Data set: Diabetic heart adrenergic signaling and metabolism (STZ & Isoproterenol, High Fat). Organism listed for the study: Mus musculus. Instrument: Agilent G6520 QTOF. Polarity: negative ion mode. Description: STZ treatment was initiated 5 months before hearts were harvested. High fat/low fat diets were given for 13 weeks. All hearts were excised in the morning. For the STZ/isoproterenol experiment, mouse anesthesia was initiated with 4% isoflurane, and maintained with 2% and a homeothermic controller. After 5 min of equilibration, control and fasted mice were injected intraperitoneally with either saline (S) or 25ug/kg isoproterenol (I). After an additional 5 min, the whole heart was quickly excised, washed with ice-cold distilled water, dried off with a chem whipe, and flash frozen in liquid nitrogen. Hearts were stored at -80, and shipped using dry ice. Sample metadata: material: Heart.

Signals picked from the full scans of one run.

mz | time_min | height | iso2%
274.049 | 18.36 | 5.6e2 | -
275.109 | 18.37 | 9.1e2 | -
235.923 | 18.37 | 8.7e2 | -
444.242 | 18.37 | 8.5e2 | -
260.921 | 18.39 | 7.3e2 | -
247.045 | 18.41 | 1.2e3 | -
530.319 | 18.41 | 7.8e2 | -
212.931 | 18.41 | 6.5e2 | -
347.210 | 18.41 | 6.4e2 | -
291.101 | 18.41 | 6.2e2 | -
116.958 | 18.42 | 1.0e3 | -
197.809 | 18.42 | 8.3e2 | -
339.041 | 18.42 | 7.0e2 | -
409.283 | 18.42 | 5.7e2 | -
365.890 | 18.44 | 8.3e2 | -
490.295 | 18.44 | 7.6e2 | -
464.276 | 18.44 | 6.6e2 | -
247.116 | 18.44 | 6.4e2 | -
462.273 | 18.46 | 1.2e3 | -
155.948 | 18.46 | 1.2e3 | -
635.359 | 18.46 | 8.4e2 | -
257.820 | 18.46 | 7.6e2 | -
176.046 | 18.47 | 9.9e2 | -
263.006 | 18.49 | 1.1e3 | -
416.270 | 18.49 | 7.9e2 | -
513.293 | 18.49 | 6.6e2 | -
465.250 | 18.50 | 6.6e2 | -
345.096 | 18.50 | 6.4e2 | -
828.998 | 18.52 | 1.0e3 | -
233.102 | 18.52 | 8.9e2 | -
201.078 | 18.52 | 6.3e2 | -
294.891 | 18.54 | 1.2e3 | -
274.055 | 18.54 | 7.8e2 | -
176.899 | 18.55 | 1.2e3 | -
116.930 | 18.55 | 8.7e2 | -
444.248 | 18.55 | 6.4e2 | -
517.285 | 18.55 | 6.0e2 | -
302.935 | 18.55 | 5.8e2 | -
501.266 | 18.57 | 9.7e2 | -
1017.962 | 18.57 | 5.9e2 | -
440.873 | 18.57 | 5.9e2 | -
877.944 | 18.57 | 5.9e2 | -
390.255 | 18.59 | 1.1e3 | -
116.962 | 18.59 | 1.1e3 | -
160.843 | 18.59 | 8.9e2 | -
337.904 | 18.59 | 7.5e2 | -
416.267 | 18.59 | 7.4e2 | -
189.076 | 18.59 | 7.3e2 | -
261.129 | 18.59 | 6.3e2 | -
333.179 | 18.59 | 5.8e2 | -
337.900 | 18.60 | 7.9e2 | -
138.941 | 18.60 | 7.3e2 | -
365.228 | 18.60 | 6.6e2 | -
325.160 | 18.60 | 6.0e2 | -
488.288 | 18.62 | 1.1e3 | -
247.044 | 18.62 | 1.1e3 | -
290.907 | 18.62 | 1.1e3 | -
270.902 | 18.62 | 9.0e2 | -
419.268 | 18.62 | 6.5e2 | -
141.017 | 18.62 | 6.2e2 | -
217.104 | 18.64 | 6.2e2 | -
259.921 | 18.65 | 1.1e3 | -
263.009 | 18.65 | 9.5e2 | -
364.239 | 18.65 | 8.4e2 | -
491.272 | 18.65 | 7.2e2 | -
318.886 | 18.65 | 6.8e2 | -
253.024 | 18.65 | 6.5e2 | -
208.072 | 18.65 | 6.1e2 | -
370.868 | 18.67 | 9.7e2 | -
345.093 | 18.67 | 9.4e2 | -
283.265 | 18.67 | 9.4e2 | -
404.233 | 18.67 | 7.3e2 | -
432.272 | 18.67 | 6.0e2 | -
311.906 | 18.69 | 1.0e3 | -
191.057 | 18.69 | 7.0e2 | -
459.306 | 18.69 | 7.0e2 | -
120.038 | 18.69 | 6.4e2 | -
197.806 | 18.69 | 6.2e2 | -
352.859 | 18.70 | 8.0e2 | -
255.822 | 18.70 | 7.8e2 | -
711.939 | 18.70 | 6.2e2 | -
330.919 | 18.72 | 6.2e2 | -
294.889 | 18.74 | 1.0e3 | -
176.044 | 18.74 | 7.9e2 | -
617.348 | 18.74 | 6.9e2 | -
396.865 | 18.75 | 9.9e2 | -
145.052 | 18.75 | 9.6e2 | -
380.905 | 18.75 | 7.6e2 | -
505.275 | 18.77 | 8.2e2 | -
116.028 | 18.77 | 7.7e2 | -
257.926 | 18.79 | 1.1e3 | -
152.987 | 18.79 | 1.0e3 | -
450.319 | 18.79 | 8.1e2 | -
176.049 | 18.79 | 6.6e2 | -
249.040 | 18.79 | 6.0e2 | -
327.026 | 18.80 | 7.6e2 | -
250.989 | 18.80 | 5.7e2 | -
473.283 | 18.82 | 9.1e2 | -
174.066 | 18.82 | 6.1e2 | -
513.301 | 18.82 | 5.7e2 | -
